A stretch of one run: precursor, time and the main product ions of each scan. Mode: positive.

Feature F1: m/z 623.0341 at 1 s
289.943 : 57
331.953 : 145
351.958 : 85
353.955 : 58
393.971 : 224
413.975 : 146
415.970 : 142
455.989 : 177
475.990 : 222
477.988 : 392
540.006 : 935
541.011 : 93
558.016 : 297
623.032 : 999

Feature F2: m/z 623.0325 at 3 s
289.943 : 83
331.953 : 139
351.959 : 101
393.970 : 236
413.976 : 148
415.972 : 149
455.987 : 194
457.979 : 73
475.993 : 211
477.987 : 394
540.007 : 999
541.009 : 154
558.016 : 306
623.032 : 999

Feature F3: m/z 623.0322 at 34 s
269.937 : 69
331.955 : 124
351.963 : 118
393.970 : 227
413.980 : 165
415.972 : 134
455.989 : 175
457.988 : 73
475.991 : 170
477.990 : 331
540.006 : 999
541.009 : 147
558.017 : 264
623.032 : 813

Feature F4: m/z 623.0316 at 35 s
329.957 : 82
331.951 : 101
351.956 : 94
393.968 : 232
413.975 : 148
415.973 : 156
455.988 : 219
457.985 : 77
475.992 : 226
477.989 : 451
540.005 : 968
541.008 : 117
558.016 : 348
623.030 : 999

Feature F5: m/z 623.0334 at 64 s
289.942 : 82
331.955 : 151
351.958 : 87
393.970 : 238
413.977 : 160
415.974 : 172
455.990 : 251
457.988 : 74
475.992 : 273
477.988 : 344
540.006 : 999
541.010 : 130
558.017 : 312
623.032 : 885

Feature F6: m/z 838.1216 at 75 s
144.080 : 349
145.084 : 68
217.097 : 249
218.092 : 311
219.098 : 84
229.155 : 20
300.051 : 22
357.070 : 22
359.184 : 23
621.875 : 46
622.031 : 999
622.946 : 25
623.035 : 252
624.035 : 27

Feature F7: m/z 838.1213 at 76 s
144.041 : 26
144.081 : 313
145.082 : 30
217.045 : 35
217.097 : 267
218.091 : 300
219.108 : 39
355.082 : 30
540.008 : 37
621.824 : 31
621.908 : 57
622.031 : 999
623.027 : 154
624.041 : 34

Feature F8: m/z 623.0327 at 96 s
289.940 : 74
331.953 : 144
351.958 : 86
393.969 : 233
413.976 : 176
415.974 : 168
455.986 : 221
457.985 : 71
475.991 : 217
477.988 : 424
540.008 : 999
541.006 : 125
558.018 : 322
623.032 : 851

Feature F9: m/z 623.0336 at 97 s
289.944 : 66
331.956 : 104
351.963 : 78
393.971 : 279
413.974 : 161
415.969 : 137
455.986 : 249
457.982 : 75
475.994 : 251
477.988 : 409
540.007 : 999
541.008 : 108
558.016 : 319
623.031 : 916

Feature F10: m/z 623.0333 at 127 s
289.942 : 72
290.925 : 73
331.955 : 128
351.958 : 108
393.971 : 283
413.978 : 151
415.969 : 122
455.989 : 236
475.996 : 234
477.990 : 390
540.007 : 999
541.005 : 106
558.017 : 280
623.034 : 851

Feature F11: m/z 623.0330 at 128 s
289.943 : 90
331.954 : 139
351.962 : 89
393.970 : 262
413.977 : 152
415.972 : 153
455.986 : 229
457.988 : 78
475.993 : 253
477.991 : 383
540.006 : 999
541.006 : 110
558.019 : 346
623.033 : 903

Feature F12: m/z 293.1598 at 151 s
116.073 : 70
120.084 : 189
132.044 : 89
146.063 : 103
146.094 : 175
149.063 : 93
155.078 : 58
163.076 : 110
170.101 : 86
188.108 : 999
189.109 : 103
234.115 : 517
235.110 : 89
248.121 : 74

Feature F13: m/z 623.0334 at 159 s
289.943 : 95
331.952 : 125
351.960 : 102
393.970 : 243
395.964 : 71
413.980 : 132
415.971 : 147
455.988 : 219
475.993 : 237
477.990 : 371
540.006 : 999
541.010 : 145
558.018 : 352
623.032 : 844

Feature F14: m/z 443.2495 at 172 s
116.072 : 279
143.116 : 81
187.109 : 107
200.136 : 274
201.123 : 999
202.124 : 105
213.094 : 92
213.127 : 71
214.121 : 269
225.109 : 109
229.114 : 129
229.164 : 81
270.125 : 88
282.065 : 79

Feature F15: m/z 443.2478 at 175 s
114.062 : 128
116.072 : 206
143.122 : 144
157.100 : 142
187.106 : 290
201.124 : 999
202.126 : 93
214.091 : 94
214.123 : 177
215.072 : 126
215.106 : 155
215.139 : 94
229.076 : 91
229.124 : 187

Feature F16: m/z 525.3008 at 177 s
116.069 : 131
129.102 : 133
143.118 : 104
155.080 : 999
156.083 : 209
157.078 : 99
197.129 : 97
201.125 : 93
213.124 : 171
214.125 : 85
226.155 : 417
254.150 : 543
255.151 : 104
311.176 : 118

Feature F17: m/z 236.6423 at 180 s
103.054 : 65
114.061 : 155
116.070 : 121
120.079 : 999
121.088 : 58
129.099 : 122
152.087 : 60
158.064 : 62
165.082 : 88
184.069 : 68
192.103 : 86
200.071 : 57
211.089 : 53
213.120 : 56

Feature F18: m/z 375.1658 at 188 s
116.072 : 122
120.080 : 103
183.146 : 109
188.082 : 189
200.082 : 178
229.099 : 110
239.090 : 103
244.098 : 138
256.143 : 999
257.102 : 205
257.150 : 190
263.141 : 200
266.125 : 110
302.142 : 188

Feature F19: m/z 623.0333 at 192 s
289.946 : 71
331.956 : 164
351.959 : 80
393.968 : 274
413.977 : 173
415.970 : 147
455.989 : 205
457.987 : 110
475.995 : 272
477.990 : 464
540.005 : 999
541.007 : 121
558.018 : 429
623.032 : 972

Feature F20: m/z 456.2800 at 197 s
110.074 : 160
114.064 : 258
116.068 : 201
155.118 : 122
183.112 : 183
183.146 : 108
200.138 : 999
201.124 : 449
211.109 : 118
213.091 : 113
228.128 : 416
229.121 : 150
229.156 : 134
241.120 : 116

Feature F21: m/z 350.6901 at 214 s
108.008 : 200
126.021 : 999
148.107 : 150
166.083 : 217
168.116 : 152
170.095 : 199
212.104 : 258
224.107 : 345
241.127 : 425
281.152 : 217
288.182 : 611
288.689 : 171
291.109 : 179
319.172 : 233

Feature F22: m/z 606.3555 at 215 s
116.068 : 23
241.132 : 23
453.287 : 27
462.268 : 56
463.303 : 23
481.228 : 21
481.338 : 125
482.324 : 24
482.346 : 27
561.316 : 47
561.348 : 52
562.330 : 46
590.303 : 23
606.356 : 999

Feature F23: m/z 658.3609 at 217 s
114.062 : 58
120.082 : 43
195.109 : 68
201.092 : 44
209.136 : 51
214.126 : 44
505.357 : 232
506.344 : 96
531.330 : 40
570.203 : 40
586.227 : 41
640.336 : 56
656.340 : 85
658.363 : 999

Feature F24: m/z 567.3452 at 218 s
110.070 : 30
114.064 : 51
126.023 : 32
175.148 : 33
241.125 : 40
440.279 : 124
441.280 : 62
442.286 : 29
442.328 : 34
549.299 : 55
549.348 : 70
564.340 : 34
565.295 : 316
567.343 : 999

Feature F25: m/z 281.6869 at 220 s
108.011 : 135
126.021 : 999
127.023 : 36
128.017 : 59
133.099 : 47
148.112 : 27
204.170 : 21
221.196 : 29

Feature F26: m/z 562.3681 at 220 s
114.066 : 9
126.020 : 7
217.163 : 7
352.269 : 14
420.321 : 7
436.281 : 23
437.352 : 154
438.352 : 40
439.358 : 11
477.246 : 9
477.282 : 13
545.330 : 11
546.342 : 7
562.366 : 999

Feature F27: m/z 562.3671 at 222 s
114.067 : 57
126.019 : 65
157.132 : 56
175.147 : 56
241.130 : 48
244.152 : 50
301.113 : 47
314.128 : 50
437.357 : 150
438.347 : 51
545.289 : 64
560.281 : 60
560.368 : 78
562.365 : 999

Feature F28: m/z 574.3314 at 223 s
114.065 : 55
126.024 : 35
183.146 : 55
211.149 : 34
213.121 : 72
233.165 : 35
239.106 : 37
241.127 : 75
448.287 : 70
449.317 : 207
450.313 : 110
572.279 : 36
572.362 : 48
574.331 : 999

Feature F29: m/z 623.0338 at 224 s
287.950 : 55
331.953 : 108
351.959 : 83
393.970 : 255
413.976 : 119
415.974 : 167
455.988 : 204
457.981 : 68
475.994 : 190
477.988 : 408
540.006 : 983
541.011 : 122
558.016 : 367
623.031 : 999

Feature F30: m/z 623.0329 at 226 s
287.948 : 60
289.946 : 74
331.956 : 128
351.958 : 70
393.968 : 181
413.976 : 142
415.974 : 148
455.988 : 189
475.988 : 217
477.989 : 365
540.005 : 956
541.008 : 148
558.017 : 347
623.032 : 999

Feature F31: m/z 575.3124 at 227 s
126.020 : 6
233.141 : 9
234.151 : 8
449.311 : 20
450.128 : 6
450.190 : 10
450.298 : 240
451.301 : 70
452.306 : 13
573.236 : 16
573.291 : 6
575.312 : 999

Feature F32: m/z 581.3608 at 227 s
166.091 : 92
208.067 : 102
241.130 : 267
425.325 : 90
451.314 : 86
454.270 : 89
455.290 : 244
456.317 : 95
563.314 : 109
565.320 : 129
578.288 : 351
578.326 : 395
579.327 : 536
581.358 : 999

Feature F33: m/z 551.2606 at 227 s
126.022 : 40
148.000 : 102
161.137 : 39
166.072 : 33
187.154 : 36
193.092 : 147
194.098 : 78
398.250 : 348
399.248 : 76
427.246 : 50
516.243 : 35
534.239 : 79
549.244 : 67
551.260 : 999

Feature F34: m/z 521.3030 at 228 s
114.066 : 29
126.020 : 25
179.127 : 33
180.138 : 32
189.117 : 30
208.056 : 25
217.162 : 62
241.122 : 29
365.184 : 24
395.301 : 28
396.199 : 25
396.286 : 380
397.291 : 89
521.303 : 999

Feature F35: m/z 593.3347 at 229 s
114.051 : 78
126.023 : 95
241.132 : 81
450.311 : 281
451.300 : 132
465.336 : 96
468.313 : 149
552.224 : 93
570.237 : 87
575.311 : 224
590.293 : 103
590.344 : 228
591.318 : 188
593.336 : 999

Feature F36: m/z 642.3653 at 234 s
241.130 : 5
516.318 : 15
516.366 : 10
517.271 : 19
517.352 : 201
518.353 : 59
519.361 : 16
572.263 : 5
624.351 : 13
640.278 : 6
640.336 : 13
642.368 : 999

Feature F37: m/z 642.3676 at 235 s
114.063 : 14
230.174 : 7
241.134 : 7
516.319 : 30
516.361 : 17
517.353 : 185
518.354 : 68
519.359 : 9
554.253 : 18
555.232 : 8
572.254 : 10
640.262 : 7
640.349 : 15
642.368 : 999

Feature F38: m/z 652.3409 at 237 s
114.061 : 47
126.022 : 41
175.110 : 50
197.127 : 37
243.055 : 45
457.343 : 44
464.282 : 43
527.321 : 159
528.331 : 96
554.248 : 39
568.192 : 38
621.996 : 45
650.364 : 44
652.341 : 999

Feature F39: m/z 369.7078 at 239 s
95.089 : 58
110.108 : 49
126.022 : 999
126.972 : 55
128.018 : 87
137.044 : 55
154.065 : 47
156.080 : 55
157.104 : 55
166.042 : 52
170.081 : 78
204.096 : 74
241.127 : 58
298.205 : 58

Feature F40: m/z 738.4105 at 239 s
114.064 : 87
126.025 : 99
133.103 : 103
241.131 : 155
299.068 : 74
461.233 : 77
478.257 : 113
482.242 : 75
570.228 : 80
702.414 : 85
720.408 : 195
721.382 : 152
722.353 : 84
738.417 : 999

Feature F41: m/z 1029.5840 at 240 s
335.234 : 133
353.250 : 148
460.255 : 363
462.265 : 613
463.280 : 144
478.262 : 571
479.262 : 122
480.281 : 471
481.285 : 147
496.271 : 999
497.273 : 415
498.271 : 185
514.285 : 551
515.274 : 207

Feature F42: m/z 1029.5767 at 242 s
208.066 : 105
335.238 : 277
460.247 : 287
462.261 : 729
463.270 : 234
478.262 : 571
479.266 : 286
480.278 : 914
481.278 : 345
496.274 : 999
497.278 : 417
498.290 : 262
514.285 : 321
515.287 : 131

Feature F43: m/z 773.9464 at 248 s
337.252 : 35
462.265 : 141
463.272 : 43
480.277 : 999
481.280 : 292
482.278 : 83
498.286 : 131
499.292 : 43
516.297 : 75
517.301 : 23

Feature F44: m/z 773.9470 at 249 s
337.253 : 33
462.266 : 139
463.269 : 42
480.277 : 999
481.280 : 301
482.278 : 93
498.287 : 129
499.291 : 38
516.298 : 74
517.300 : 21

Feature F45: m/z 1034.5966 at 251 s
208.063 : 21
337.250 : 49
462.266 : 222
463.270 : 73
464.268 : 23
480.277 : 999
481.279 : 314
482.279 : 95
498.287 : 175
499.290 : 62
516.298 : 140
517.300 : 44

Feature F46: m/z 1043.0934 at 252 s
462.264 : 151
480.278 : 999
481.278 : 323
482.275 : 97
498.287 : 470
499.288 : 140
500.283 : 54
516.296 : 539
517.302 : 195
518.302 : 53
538.281 : 739
539.283 : 250
540.279 : 89
1031.598 : 91

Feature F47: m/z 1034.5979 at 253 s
208.063 : 20
337.252 : 47
462.266 : 201
463.269 : 65
480.276 : 999
481.279 : 323
482.279 : 100
483.279 : 22
498.287 : 157
499.290 : 53
516.298 : 113
517.301 : 38

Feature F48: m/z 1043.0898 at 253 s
462.265 : 106
480.277 : 999
481.279 : 290
482.276 : 74
498.287 : 397
499.288 : 128
516.298 : 503
517.303 : 151
518.295 : 48
520.271 : 61
538.281 : 700
539.282 : 228
540.282 : 74
1031.602 : 66

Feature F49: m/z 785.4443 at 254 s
337.255 : 53
462.232 : 62
462.270 : 161
480.276 : 999
481.281 : 289
482.280 : 110
498.288 : 139
502.262 : 93
516.298 : 70
520.271 : 272
521.273 : 63
538.282 : 735
539.283 : 219
540.283 : 76

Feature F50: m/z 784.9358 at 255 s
462.268 : 103
480.277 : 999
481.283 : 260
482.284 : 100
498.292 : 123
502.257 : 102
503.271 : 62
516.297 : 61
520.267 : 220
521.271 : 78
538.194 : 47
538.280 : 654
539.287 : 241
540.282 : 71

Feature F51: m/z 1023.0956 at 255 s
462.265 : 34
480.277 : 999
481.200 : 33
481.279 : 324
482.274 : 96
483.282 : 25
498.288 : 479
499.293 : 166
500.285 : 40
516.298 : 286
517.304 : 77
518.299 : 27
1013.580 : 55
1014.586 : 45

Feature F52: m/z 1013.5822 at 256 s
126.022 : 27
337.252 : 27
462.267 : 105
463.269 : 28
480.276 : 999
481.280 : 301
482.279 : 81
498.288 : 156
499.292 : 45
516.297 : 30

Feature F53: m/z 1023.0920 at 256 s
462.267 : 38
480.277 : 999
481.281 : 274
482.279 : 86
483.277 : 23
498.288 : 410
499.293 : 130
500.287 : 42
516.297 : 235
517.302 : 66
520.273 : 24
995.572 : 27
1013.573 : 60
1014.585 : 30

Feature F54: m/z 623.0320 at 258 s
289.944 : 70
331.954 : 116
351.962 : 70
393.972 : 205
413.977 : 153
415.973 : 148
455.988 : 215
457.982 : 67
475.994 : 231
477.988 : 361
540.006 : 999
541.010 : 120
558.017 : 339
623.032 : 918

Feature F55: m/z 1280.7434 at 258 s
462.271 : 126
480.278 : 999
481.281 : 344
482.285 : 116
498.294 : 880
499.283 : 329
516.296 : 489
517.308 : 167
520.273 : 227
995.566 : 179
996.583 : 150
1013.568 : 257
1014.574 : 202
1015.593 : 126

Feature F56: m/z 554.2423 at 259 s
126.024 : 372
159.119 : 234
161.133 : 199
185.133 : 174
199.148 : 305
201.157 : 234
213.165 : 195
255.197 : 169
283.241 : 273
457.325 : 549
458.331 : 191
475.335 : 999
476.334 : 321
554.240 : 719

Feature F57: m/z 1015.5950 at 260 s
339.266 : 30
462.266 : 112
463.268 : 37
464.280 : 999
465.285 : 299
466.284 : 88
480.276 : 289
481.278 : 83
482.290 : 159
483.295 : 50
498.285 : 43
500.300 : 36
516.293 : 29
522.285 : 62

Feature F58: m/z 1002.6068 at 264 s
339.267 : 26
464.281 : 999
465.285 : 336
466.282 : 93
482.292 : 154
483.295 : 48
500.303 : 33

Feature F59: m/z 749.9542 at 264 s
201.165 : 22
339.265 : 39
464.281 : 999
465.285 : 309
466.283 : 90
482.292 : 121
483.296 : 36

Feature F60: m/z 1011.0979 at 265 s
464.281 : 999
465.284 : 288
466.284 : 85
480.279 : 183
482.291 : 428
483.294 : 135
498.284 : 67
500.303 : 169
501.306 : 63
504.273 : 71
522.286 : 577
523.288 : 172
524.283 : 69
999.602 : 79

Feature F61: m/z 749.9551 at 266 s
339.268 : 34
464.282 : 999
465.286 : 303
466.283 : 93
482.293 : 128
483.296 : 39

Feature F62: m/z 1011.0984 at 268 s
464.282 : 999
465.283 : 309
466.282 : 70
480.279 : 119
482.292 : 404
483.298 : 124
498.285 : 46
500.304 : 171
501.303 : 63
504.278 : 81
522.284 : 649
523.289 : 223
524.287 : 73
999.605 : 88

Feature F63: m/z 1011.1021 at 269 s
464.282 : 999
465.285 : 300
466.281 : 112
480.276 : 96
482.290 : 448
483.296 : 144
500.301 : 165
501.301 : 47
504.275 : 73
522.284 : 733
523.289 : 225
524.283 : 75
999.600 : 82
1000.603 : 59

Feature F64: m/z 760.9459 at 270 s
464.281 : 999
465.284 : 320
466.284 : 99
480.274 : 36
482.293 : 138
483.293 : 42
486.262 : 226
487.266 : 65
500.301 : 34
504.273 : 244
505.277 : 73
522.284 : 487
523.289 : 172
524.288 : 39

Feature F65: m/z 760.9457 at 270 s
148.003 : 48
339.269 : 50
464.281 : 999
465.285 : 375
466.280 : 107
480.274 : 43
482.289 : 173
486.264 : 271
487.268 : 91
504.274 : 245
505.274 : 74
522.283 : 514
523.293 : 187
524.289 : 68

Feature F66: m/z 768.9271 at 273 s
126.025 : 36
161.133 : 43
175.153 : 34
339.263 : 71
464.282 : 999
465.276 : 265
466.286 : 99
482.291 : 88
486.264 : 49
500.293 : 35
502.223 : 47
504.281 : 58
522.283 : 194
523.291 : 46

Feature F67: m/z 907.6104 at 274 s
100.074 : 52
337.252 : 242
338.256 : 56
354.277 : 999
355.278 : 315
372.289 : 320
373.284 : 77
390.299 : 79
408.311 : 289
409.310 : 76
464.281 : 793
465.285 : 212
466.285 : 61
482.297 : 68

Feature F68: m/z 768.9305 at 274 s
201.163 : 46
215.170 : 39
339.270 : 64
464.283 : 999
465.285 : 328
466.240 : 38
466.288 : 87
482.289 : 96
483.295 : 46
486.262 : 45
502.230 : 57
504.277 : 79
522.285 : 270
523.292 : 39

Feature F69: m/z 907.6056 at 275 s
201.163 : 25
208.062 : 24
337.253 : 27
339.266 : 35
354.277 : 106
355.267 : 50
372.290 : 32
408.312 : 25
464.281 : 999
465.286 : 326
466.283 : 84
482.294 : 80
483.297 : 32

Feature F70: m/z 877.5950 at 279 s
149.131 : 28
208.063 : 47
288.125 : 38
321.254 : 35
339.257 : 75
377.229 : 31
378.292 : 33
464.196 : 60
464.283 : 999
465.287 : 344
466.287 : 63
482.288 : 120
486.256 : 50
522.281 : 29

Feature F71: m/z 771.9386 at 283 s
148.003 : 47
339.271 : 62
464.283 : 999
465.288 : 310
466.278 : 142
482.293 : 104
486.271 : 167
487.254 : 81
504.276 : 283
505.281 : 62
522.284 : 756
523.289 : 282
524.294 : 92
544.265 : 60

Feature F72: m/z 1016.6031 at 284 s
462.269 : 78
464.281 : 999
465.287 : 294
466.281 : 88
480.279 : 211
481.275 : 67
482.292 : 189
483.296 : 82
486.266 : 85
500.304 : 87
504.274 : 113
522.286 : 353
523.290 : 52
544.267 : 66

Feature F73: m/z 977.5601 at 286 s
126.019 : 38
335.231 : 36
353.243 : 99
354.250 : 37
460.252 : 61
464.281 : 798
465.285 : 218
466.270 : 43
478.261 : 999
479.264 : 219
480.267 : 72
482.294 : 101
483.302 : 35
500.234 : 72

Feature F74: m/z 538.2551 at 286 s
95.087 : 85
124.041 : 72
148.006 : 93
159.114 : 85
185.101 : 65
201.163 : 67
353.251 : 74
399.322 : 62
484.245 : 64
502.243 : 271
503.275 : 65
520.240 : 205
521.236 : 83
538.253 : 999

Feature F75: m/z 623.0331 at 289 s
331.953 : 127
351.960 : 130
393.969 : 241
413.976 : 170
415.973 : 134
455.988 : 215
457.985 : 69
475.996 : 221
477.990 : 408
478.984 : 66
540.005 : 999
541.008 : 112
558.017 : 349
623.032 : 898

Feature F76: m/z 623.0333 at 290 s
289.942 : 68
331.954 : 136
351.960 : 88
393.969 : 231
413.976 : 129
415.973 : 121
455.987 : 194
457.984 : 56
475.993 : 223
477.991 : 348
540.006 : 936
541.003 : 119
558.015 : 332
623.033 : 999

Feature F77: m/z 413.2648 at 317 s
95.083 : 44
145.102 : 56
161.134 : 46
211.152 : 42
266.134 : 40
286.167 : 37
319.226 : 37
324.319 : 74
337.244 : 47
339.259 : 84
355.251 : 38
357.261 : 42
357.285 : 51
413.267 : 999

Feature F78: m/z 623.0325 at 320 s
289.944 : 74
331.955 : 136
351.961 : 102
393.971 : 265
413.974 : 121
415.971 : 141
455.987 : 208
457.983 : 73
475.992 : 237
477.985 : 338
540.006 : 999
541.012 : 97
558.017 : 360
623.031 : 999

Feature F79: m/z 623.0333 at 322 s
287.949 : 65
289.944 : 84
331.947 : 100
351.961 : 82
393.969 : 223
413.976 : 152
415.974 : 131
455.987 : 190
475.995 : 246
477.992 : 389
540.006 : 999
541.015 : 138
558.019 : 368
623.033 : 986

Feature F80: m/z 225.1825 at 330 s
96.993 : 64
98.035 : 122
98.067 : 88
105.076 : 61
112.050 : 82
113.057 : 999
114.055 : 91
126.067 : 462
140.077 : 580
141.090 : 83
149.021 : 195
182.110 : 73
203.878 : 70
208.026 : 70

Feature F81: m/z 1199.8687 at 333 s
357.278 : 55
415.280 : 999
416.284 : 261
417.286 : 39
433.291 : 244
434.293 : 63
807.576 : 52
808.576 : 22

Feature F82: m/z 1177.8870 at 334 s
339.268 : 35
357.277 : 999
358.281 : 264
359.285 : 35
375.288 : 118
376.291 : 34

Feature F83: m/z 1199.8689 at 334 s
357.276 : 48
415.280 : 999
416.283 : 247
417.285 : 45
433.290 : 242
434.295 : 69
807.576 : 48
808.575 : 25

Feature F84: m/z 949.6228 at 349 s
146.982 : 32
184.072 : 999
185.075 : 49
313.276 : 136
433.230 : 28
436.283 : 36
454.290 : 107
459.242 : 99
476.254 : 36
496.340 : 293
497.342 : 95
498.252 : 161
518.318 : 205
519.323 : 56

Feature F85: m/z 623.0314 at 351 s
287.952 : 91
291.938 : 83
331.952 : 145
393.966 : 280
413.971 : 143
415.975 : 164
455.982 : 203
475.990 : 267
477.988 : 419
478.979 : 87
540.006 : 971
541.017 : 136
558.024 : 322
623.036 : 999

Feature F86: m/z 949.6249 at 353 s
104.106 : 218
184.073 : 335
185.070 : 25
478.326 : 53
496.337 : 999
497.341 : 280
498.341 : 47
518.321 : 53

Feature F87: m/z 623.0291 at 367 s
289.944 : 98
331.952 : 106
351.956 : 71
393.970 : 263
413.980 : 93
415.973 : 158
455.987 : 210
457.979 : 73
475.987 : 249
477.986 : 420
540.005 : 999
541.011 : 103
558.016 : 372
623.029 : 887

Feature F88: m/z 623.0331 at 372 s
329.958 : 61
331.952 : 134
351.957 : 148
393.973 : 173
413.976 : 168
415.974 : 127
455.986 : 199
457.980 : 70
475.991 : 230
477.992 : 402
540.004 : 999
541.004 : 147
558.017 : 315
623.033 : 837

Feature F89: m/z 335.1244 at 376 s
97.066 : 345
107.081 : 388
109.098 : 345
115.056 : 336
117.070 : 362
126.065 : 724
139.074 : 999
143.086 : 375
149.027 : 423
161.836 : 332
190.955 : 336
333.219 : 327
333.289 : 593
333.322 : 546

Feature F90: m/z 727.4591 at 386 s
727.459 : 999

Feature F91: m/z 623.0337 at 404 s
289.941 : 101
331.951 : 172
351.958 : 100
393.971 : 239
413.979 : 202
415.969 : 127
443.251 : 95
455.993 : 243
475.990 : 193
477.991 : 365
540.004 : 980
541.009 : 163
558.017 : 351
623.033 : 999

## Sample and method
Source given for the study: animalia
Acquired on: maXis
Preparation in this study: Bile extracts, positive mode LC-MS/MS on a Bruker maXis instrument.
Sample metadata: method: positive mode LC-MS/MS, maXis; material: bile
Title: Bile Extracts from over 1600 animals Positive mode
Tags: Bile Acids, Animals, Bile Salts
